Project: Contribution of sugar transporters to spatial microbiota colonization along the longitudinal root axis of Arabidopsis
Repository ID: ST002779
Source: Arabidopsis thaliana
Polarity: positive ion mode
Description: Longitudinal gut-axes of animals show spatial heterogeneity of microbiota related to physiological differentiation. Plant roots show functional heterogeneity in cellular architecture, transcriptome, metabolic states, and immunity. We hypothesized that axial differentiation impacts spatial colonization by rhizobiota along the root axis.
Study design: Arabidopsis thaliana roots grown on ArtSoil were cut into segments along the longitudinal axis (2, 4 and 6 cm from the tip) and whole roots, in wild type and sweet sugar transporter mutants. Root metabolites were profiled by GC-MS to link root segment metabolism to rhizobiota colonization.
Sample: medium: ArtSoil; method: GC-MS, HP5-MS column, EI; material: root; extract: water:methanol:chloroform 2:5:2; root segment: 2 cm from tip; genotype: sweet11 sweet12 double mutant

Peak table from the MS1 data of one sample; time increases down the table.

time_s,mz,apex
1383,231.0,1.3e3
1383,486.1,1.5e3
1383,273.0,1.2e3
1383,297.1,7.4e3
1390,206.0,1.3e3
1392,297.1,2.6e3
1392,206.0,1.1e3
1394,156.0,1.7e3
1396,239.1,1.4e3
1398,124.0,1.1e3
1399,161.0,2.7e3
1399,155.0,1.7e3
1399,382.4,7.5e3
1399,145.0,3.9e3
1399,159.0,2.9e3
1399,93.0,2.8e3
1399,144.0,1.5e3
1399,220.1,1.3e3
1399,95.0,4.6e3
1399,367.3,3.9e3
1399,383.3,3.4e3
1399,107.0,3.3e3
1399,109.1,3.2e3
1399,160.1,2.4e3
1399,261.2,2.4e3
1399,213.1,2.2e3
1399,173.1,2.0e3
1399,203.0,1.9e3
1399,175.0,1.9e3
1399,457.3,1.4e3
1399,233.1,1.3e3
1399,215.0,1.3e3
1400,121.1,3.6e3
1400,342.2,3.4e3
1400,143.0,2.6e3
1400,120.0,2.0e3
1400,117.9,1.1e3
1400,472.4,3.2e3
1400,108.0,1.5e3
1400,193.9,1.4e3
